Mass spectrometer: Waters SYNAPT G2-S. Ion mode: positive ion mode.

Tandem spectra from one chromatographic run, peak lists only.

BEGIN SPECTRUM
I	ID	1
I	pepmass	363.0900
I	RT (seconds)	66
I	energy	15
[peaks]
146.0645;100
275.1387;23
112.1120;19
128.0435;16
116.9419;15
240.7742;15
250.0249;14
226.9884;13
245.9646;12
293.8455;12
128.8733;12
257.8252;12
179.1673;11
260.2860;11
241.8776;11
210.8914;10
308.0877;10
329.0858;10
334.1840;9
133.9267;9
195.9129;9
223.1653;9
330.8249;8
127.0417;8
244.8604;8
179.0945;7
207.0126;7
246.8508;7
261.9053;7
266.0988;7
280.8277;7
211.8534;7
217.8681;7
301.8463;7
194.8705;7
173.8674;7
END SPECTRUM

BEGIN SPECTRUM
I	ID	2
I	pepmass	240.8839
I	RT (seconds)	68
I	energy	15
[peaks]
204.0721;100
131.8577;89
135.9220;66
180.9184;66
158.8861;63
172.8641;55
212.0677;53
184.8640;52
198.9437;50
156.8952;49
134.9022;47
162.9142;47
100.9145;39
192.8069;39
END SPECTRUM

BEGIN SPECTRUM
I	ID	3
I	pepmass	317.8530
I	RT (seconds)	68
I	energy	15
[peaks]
184.8893;100
145.0865;80
230.8447;74
131.8834;72
283.8469;67
214.8501;61
172.8685;59
191.8645;59
202.0936;57
219.8669;57
231.8420;43
169.8540;41
206.8217;41
149.9154;39
204.9370;37
111.8689;33
199.8292;33
204.8108;33
286.7823;33
188.0798;30
END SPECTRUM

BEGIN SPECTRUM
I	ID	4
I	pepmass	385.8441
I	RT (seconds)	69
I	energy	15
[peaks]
258.8469;100
256.8475;64
274.8565;51
279.8414;47
309.7972;44
224.8361;35
257.8365;35
272.8582;31
156.8924;29
184.8820;29
128.0020;29
287.7936;28
299.8595;28
303.8083;26
342.4163;26
368.8496;25
274.8255;24
254.8511;23
120.9653;23
216.8441;22
232.8488;22
247.8159;22
254.8377;21
282.7911;21
318.6876;21
339.8320;21
370.7879;21
273.8499;19
311.8398;19
322.8536;19
END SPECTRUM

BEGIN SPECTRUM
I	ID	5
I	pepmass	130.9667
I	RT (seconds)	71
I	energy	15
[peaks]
120.8693;100
105.1070;72
125.4674;63
126.7227;35
END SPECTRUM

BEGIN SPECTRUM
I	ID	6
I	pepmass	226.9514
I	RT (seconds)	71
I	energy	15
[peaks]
149.9064;100
190.9344;89
128.9265;87
132.9069;80
112.9202;77
144.9311;51
192.9832;50
167.9165;45
193.9778;41
190.9637;41
215.0841;40
157.0919;39
184.2331;35
162.9337;33
214.8315;33
150.9170;29
209.1044;29
147.9201;28
166.9368;28
134.9452;25
167.8700;25
132.9020;24
208.9393;22
154.1085;21
200.0806;21
133.9043;20
165.0444;20
169.9162;20
203.0813;19
192.9776;15
END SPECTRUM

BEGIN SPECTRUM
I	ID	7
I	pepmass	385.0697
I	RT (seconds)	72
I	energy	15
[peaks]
323.8306;100
161.9165;98
320.8613;76
371.2572;76
168.0450;71
324.8260;71
229.8621;67
275.3076;67
219.9544;62
351.7940;62
284.8431;60
237.8293;58
133.0738;56
214.8624;56
253.8855;56
194.8296;53
234.9491;51
289.8810;51
290.9391;51
259.8471;49
335.8647;49
327.8059;47
214.8574;47
171.1496;44
293.2771;44
350.7945;44
370.8105;44
238.8827;42
255.8540;42
270.8404;42
250.8372;40
265.1158;40
340.7687;40
321.8276;38
144.9325;36
192.9836;36
END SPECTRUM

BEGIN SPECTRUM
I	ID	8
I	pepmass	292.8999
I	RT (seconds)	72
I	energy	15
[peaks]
196.9023;100
258.9073;74
120.9557;57
260.8379;57
172.9490;52
206.9066;52
209.8786;50
222.9104;50
173.8684;48
191.0709;48
220.9346;48
258.8925;48
155.0880;46
212.8488;43
235.0840;43
275.2206;43
207.9876;41
208.1502;41
236.9985;41
278.9495;41
135.0545;39
233.8388;39
218.8958;39
186.8784;37
235.9276;37
186.8724;35
132.9068;35
189.8840;33
199.0259;33
200.8744;33
209.8868;33
234.8479;33
END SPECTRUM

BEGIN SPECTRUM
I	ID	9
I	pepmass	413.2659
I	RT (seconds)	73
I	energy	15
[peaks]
413.2667;100
344.8061;42
331.0488;38
210.8960;32
254.8489;30
276.8291;30
156.8923;29
212.8781;29
185.0057;28
231.0534;28
281.9726;28
352.9262;28
258.8584;26
350.9172;26
205.8359;24
222.8438;24
263.8717;24
265.8092;24
309.7957;23
171.9939;20
242.8810;20
248.8129;20
352.8352;20
354.7377;20
325.7759;20
284.7946;19
285.8707;19
321.8294;19
265.8495;18
334.8321;18
202.8601;17
260.7814;17
273.8499;17
301.1394;17
149.0189;16
208.8803;16
END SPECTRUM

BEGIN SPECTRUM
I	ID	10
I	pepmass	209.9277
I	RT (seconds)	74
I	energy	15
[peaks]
132.9053;100
149.9072;47
122.9487;17
151.9062;17
133.9024;14
168.9275;14
194.0963;14
155.0356;12
185.1257;12
195.1176;11
104.9614;10
124.9639;8
133.9114;8
194.8681;8
121.9335;7
126.9321;7
149.9943;7
180.9800;7
122.9686;6
112.9547;6
152.9194;6
134.9035;5
156.9431;5
END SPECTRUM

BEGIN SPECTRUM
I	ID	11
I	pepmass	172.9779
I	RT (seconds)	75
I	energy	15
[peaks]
156.0669;100
114.9442;90
133.9608;76
148.0606;71
END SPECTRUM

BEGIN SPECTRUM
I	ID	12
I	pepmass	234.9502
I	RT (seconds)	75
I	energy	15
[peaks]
198.9279;100
150.9178;58
132.9045;53
165.0694;43
133.9120;42
173.9324;39
140.0088;39
117.0716;35
148.9100;35
167.9147;29
134.8945;29
133.9069;28
147.9156;28
150.9115;25
216.9434;24
151.1382;19
END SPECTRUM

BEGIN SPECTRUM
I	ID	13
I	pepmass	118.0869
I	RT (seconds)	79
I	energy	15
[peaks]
118.0874;100
END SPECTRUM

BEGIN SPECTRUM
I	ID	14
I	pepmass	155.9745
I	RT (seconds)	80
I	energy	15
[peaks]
134.3242;100
129.4500;76
END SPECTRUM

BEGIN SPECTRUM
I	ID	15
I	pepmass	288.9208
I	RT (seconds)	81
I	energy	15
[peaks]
128.8750;100
186.8753;77
212.8773;77
133.1689;73
214.1653;73
191.1147;71
232.9031;69
207.9036;65
250.8961;65
111.8685;63
206.8996;63
228.8856;63
142.8694;58
230.8770;58
200.9363;54
270.9044;54
215.9053;50
187.8816;49
247.8830;48
142.8866;48
247.9452;46
229.8786;44
187.8890;43
173.8686;42
133.9840;40
141.0668;37
249.8897;37
211.8664;33
127.8665;31
145.8779;31
177.8725;31
202.8958;31
172.9165;29
181.8608;29
184.8884;29
189.8659;29
END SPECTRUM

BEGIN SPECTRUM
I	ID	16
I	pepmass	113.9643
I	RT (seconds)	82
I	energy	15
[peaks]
100.3291;100
113.9659;84
END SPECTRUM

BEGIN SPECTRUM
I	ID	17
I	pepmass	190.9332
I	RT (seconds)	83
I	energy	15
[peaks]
134.8920;100
132.9035;94
130.9189;83
122.9708;49
165.0975;47
173.9347;47
150.9143;38
133.1100;36
156.9725;34
109.9016;32
132.9537;32
122.9528;30
161.0825;30
END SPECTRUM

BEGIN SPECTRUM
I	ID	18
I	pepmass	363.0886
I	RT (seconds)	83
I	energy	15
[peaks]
146.0623;100
146.0668;54
303.7959;48
218.8753;40
253.8898;39
261.8571;38
192.8750;36
286.7909;36
217.8623;34
146.1801;32
195.1124;30
236.1102;30
268.8583;30
216.8001;28
173.8757;26
220.8273;26
194.8826;25
201.8613;24
282.8429;24
301.8100;24
178.0699;23
234.2020;23
268.3360;23
257.8631;22
204.8908;22
216.8666;22
137.9161;21
184.8306;21
192.8835;21
203.0540;21
183.0396;19
184.0952;19
258.9056;17
259.8611;17
281.2997;17
285.8280;17
END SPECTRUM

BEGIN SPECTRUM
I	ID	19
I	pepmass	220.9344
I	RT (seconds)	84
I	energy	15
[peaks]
132.9022;100
107.0477;63
138.9661;59
132.9093;54
206.9034;43
113.9277;35
130.8973;35
134.9024;35
120.9557;35
124.0227;35
116.9098;30
172.9474;30
109.0107;28
111.8921;28
151.0589;28
189.0758;28
END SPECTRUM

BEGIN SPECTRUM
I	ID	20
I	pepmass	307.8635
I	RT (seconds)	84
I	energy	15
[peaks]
209.8759;100
209.8681;81
250.8961;51
210.8704;42
192.8728;41
228.8881;40
227.8810;38
188.9095;30
207.8770;27
231.8179;27
149.9068;23
292.8468;22
218.8762;21
177.1255;20
231.8711;20
245.8913;20
149.9122;19
159.0217;18
250.9064;18
127.8882;17
143.0109;17
251.3184;17
112.1305;15
204.8783;15
200.8372;15
231.9323;15
269.9121;15
204.9088;14
219.7599;14
239.8779;14
227.8753;14
135.0003;13
217.8409;13
249.8322;13
264.0813;13
112.9036;12
END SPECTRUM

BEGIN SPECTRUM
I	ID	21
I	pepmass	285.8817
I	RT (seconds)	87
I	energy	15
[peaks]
209.8746;100
210.8780;44
209.8695;25
227.8857;23
211.8774;16
192.8676;14
112.8784;11
226.9028;11
140.9595;10
116.8799;10
195.8870;9
229.8839;9
180.9234;9
207.9930;8
178.9074;8
193.8894;8
250.9065;8
255.1548;8
241.2855;8
263.2721;8
212.8744;7
238.9160;7
180.9062;7
248.8294;7
152.9076;6
154.1941;6
225.8194;6
205.8265;6
138.9145;6
211.8602;6
172.8667;5
245.8886;5
206.9365;5
229.8705;5
211.8693;4
END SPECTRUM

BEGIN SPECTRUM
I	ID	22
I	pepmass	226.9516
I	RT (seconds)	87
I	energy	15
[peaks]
149.9072;100
132.9043;52
150.9148;47
150.9044;33
192.9779;32
128.9081;23
156.8652;23
166.9352;23
167.9168;23
200.0609;21
136.0750;20
209.9291;20
172.8729;19
194.9638;19
180.9448;16
156.8892;15
211.0957;14
193.9838;13
139.8893;12
169.9057;11
END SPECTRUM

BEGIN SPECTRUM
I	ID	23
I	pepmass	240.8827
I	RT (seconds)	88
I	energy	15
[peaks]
202.8456;100
158.8831;93
176.9303;93
156.9227;86
196.9138;76
132.9017;72
113.9666;72
150.9149;69
222.9043;62
134.9054;55
166.1436;55
172.8629;55
202.0719;55
135.0537;52
117.0695;48
182.9599;48
END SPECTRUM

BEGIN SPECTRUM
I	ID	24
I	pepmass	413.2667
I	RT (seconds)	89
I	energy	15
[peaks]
281.0977;100
140.0709;60
135.0052;58
232.9244;57
284.8172;45
291.7505;44
378.7930;44
281.7975;40
288.8297;40
324.7710;36
281.8343;33
133.1090;32
142.9372;32
140.9620;30
252.9081;30
219.8541;28
350.8226;28
369.8374;28
199.0685;27
260.7922;27
299.9546;27
351.7878;26
237.8355;25
259.7592;25
302.8570;25
355.8104;25
395.8463;25
310.8546;24
349.8578;24
266.8168;23
278.8263;23
305.7768;23
322.2874;23
323.8230;22
266.2488;20
287.7845;20
END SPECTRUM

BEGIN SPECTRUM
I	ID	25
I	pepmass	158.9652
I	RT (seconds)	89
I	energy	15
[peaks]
158.0966;100
END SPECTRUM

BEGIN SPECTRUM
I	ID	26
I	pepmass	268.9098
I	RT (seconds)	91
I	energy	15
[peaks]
156.8908;100
206.9035;75
171.8622;68
192.8560;53
236.1184;47
191.8283;45
229.8507;44
124.8834;43
171.8575;42
118.9288;39
190.9113;39
209.8753;39
121.1235;38
255.1747;36
235.0276;34
233.8556;31
106.0638;31
139.8660;30
160.8811;30
186.9016;30
187.8531;30
251.8731;30
252.0813;30
224.9122;28
148.9138;27
188.9054;27
160.8891;25
114.1204;23
116.9433;23
122.9483;23
179.8207;23
213.8450;23
219.8594;23
END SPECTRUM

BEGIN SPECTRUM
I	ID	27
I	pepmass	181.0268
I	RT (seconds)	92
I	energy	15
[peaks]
181.0258;100
148.9556;40
138.9632;38
102.9822;24
120.9505;24
121.9505;24
132.9037;24
129.0640;19
END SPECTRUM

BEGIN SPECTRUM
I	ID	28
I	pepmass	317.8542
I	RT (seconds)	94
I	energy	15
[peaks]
218.8633;100
282.1286;95
178.1977;93
227.1838;91
237.0583;78
258.8090;78
171.8860;76
186.8739;76
130.9614;76
206.8816;74
132.9045;71
217.2197;71
210.9883;69
312.3185;63
196.8464;56
131.8834;50
185.9355;45
204.1881;43
234.8660;43
131.0750;41
256.8508;41
280.8684;41
221.8438;39
145.1036;35
158.9620;35
213.8800;35
228.8165;34
259.2141;32
END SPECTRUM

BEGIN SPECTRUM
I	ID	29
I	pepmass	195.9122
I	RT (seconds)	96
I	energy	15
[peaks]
134.8905;100
132.9018;97
148.9073;84
116.9440;75
118.9236;69
136.8920;66
120.9543;59
156.9057;47
135.8979;44
END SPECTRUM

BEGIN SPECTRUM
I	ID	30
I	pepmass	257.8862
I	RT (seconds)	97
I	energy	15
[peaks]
111.8904;100
195.8878;100
112.0393;69
112.9236;69
141.0727;64
164.9009;64
140.0709;60
112.8703;57
204.8992;55
189.2070;54
102.9989;52
139.9857;50
173.8710;50
176.9077;50
198.1308;50
132.9068;49
171.8538;45
176.8786;45
194.9044;45
222.8403;40
207.8722;38
213.8999;38
155.0103;36
158.8683;33
END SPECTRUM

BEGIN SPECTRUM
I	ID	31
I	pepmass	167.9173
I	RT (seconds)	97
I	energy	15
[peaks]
139.0124;100
114.4032;55
END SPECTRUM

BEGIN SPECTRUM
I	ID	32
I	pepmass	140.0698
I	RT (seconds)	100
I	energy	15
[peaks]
102.0142;100
END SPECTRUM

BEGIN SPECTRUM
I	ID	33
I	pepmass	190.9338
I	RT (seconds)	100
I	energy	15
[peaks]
132.9022;100
134.8966;100
108.0531;84
150.1271;76
121.0755;73
132.9066;68
120.0799;59
128.0505;51
135.0441;51
104.9584;41
130.9093;41
172.8700;41
END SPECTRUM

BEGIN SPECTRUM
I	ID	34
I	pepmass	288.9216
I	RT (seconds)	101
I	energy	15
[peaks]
180.9284;100
211.8762;85
183.0560;66
156.8943;64
232.8272;64
255.8765;64
172.8632;60
194.9344;57
163.1487;55
220.9343;55
173.8629;53
191.8618;51
156.8724;45
245.8946;45
129.9018;43
144.0892;43
196.8708;40
213.8743;40
182.0696;38
255.8453;38
132.9056;34
144.8675;34
175.8555;34
216.9359;34
273.8914;34
210.8645;32
227.8830;32
284.7947;32
128.8726;30
239.8713;30
254.8668;30
END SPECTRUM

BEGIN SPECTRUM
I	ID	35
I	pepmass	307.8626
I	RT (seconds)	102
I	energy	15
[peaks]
209.8728;100
250.8982;42
189.8668;13
227.8838;13
210.8795;8
196.8935;7
183.0470;6
135.9195;6
227.8202;6
268.8907;6
295.0953;6
128.0663;6
212.2416;5
158.0801;5
180.0346;5
166.0966;5
211.8717;5
229.8787;5
267.1933;5
271.8446;5
196.0739;4
202.8805;4
245.8952;4
258.9001;4
153.0401;4
212.8720;4
215.0489;4
248.9027;4
256.8403;4
205.8302;4
267.7555;4
183.9160;3
210.2128;3
268.9158;3
114.0487;3
184.8861;3
END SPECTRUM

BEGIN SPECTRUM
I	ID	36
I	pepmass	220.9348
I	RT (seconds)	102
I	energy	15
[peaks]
176.2223;100
182.0831;98
151.9220;78
139.0542;63
132.9020;52
121.0739;50
133.9093;50
197.8134;46
104.9592;41
178.9104;30
204.0635;30
END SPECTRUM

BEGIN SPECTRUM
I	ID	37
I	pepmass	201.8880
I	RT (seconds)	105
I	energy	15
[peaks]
158.9506;100
148.9154;88
102.0924;69
112.1122;69
132.9038;62
148.9211;59
145.9143;53
144.8656;49
100.9543;49
157.0742;47
END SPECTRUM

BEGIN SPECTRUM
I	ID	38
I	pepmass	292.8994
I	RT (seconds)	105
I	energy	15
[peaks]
207.8663;100
167.0859;98
245.0722;88
224.9102;77
207.9075;65
187.8297;62
230.8918;62
206.9066;58
215.8275;58
198.8785;55
139.9779;52
232.9095;52
176.9303;50
148.9074;48
173.0465;48
180.8907;48
276.9022;48
232.8317;45
262.1457;45
152.0623;40
212.8805;40
132.9052;38
128.8701;35
176.8800;35
200.8791;35
END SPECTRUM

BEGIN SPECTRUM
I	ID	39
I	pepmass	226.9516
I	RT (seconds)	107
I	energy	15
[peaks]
149.9070;100
192.9820;59
150.9160;58
177.9585;49
149.9117;49
190.9062;42
176.7914;38
185.0995;33
164.9739;29
174.9018;28
121.9313;27
193.1171;27
139.0544;25
148.9554;25
106.9468;21
211.1216;21
168.9273;21
185.1046;21
155.8588;21
133.9065;19
167.9231;18
112.9209;17
193.9075;16
133.9112;16
213.0472;15
110.9531;14
208.9456;14
148.9197;13
151.9030;13
END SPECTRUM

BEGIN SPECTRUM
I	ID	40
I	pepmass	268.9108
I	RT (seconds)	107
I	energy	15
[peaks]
135.0054;100
169.1607;85
209.8978;80
168.0919;73
142.9054;70
156.8924;67
143.0428;65
165.0711;62
192.9780;62
143.0952;60
115.9042;55
211.8833;50
252.9740;50
171.8602;48
135.9794;45
182.9346;45
208.8825;43
232.9018;43
156.8857;40
192.8744;40
205.8627;40
218.8167;40
210.8774;40
119.0337;38
121.0399;38
210.8968;38
233.8651;38
255.8688;38
121.1024;35
END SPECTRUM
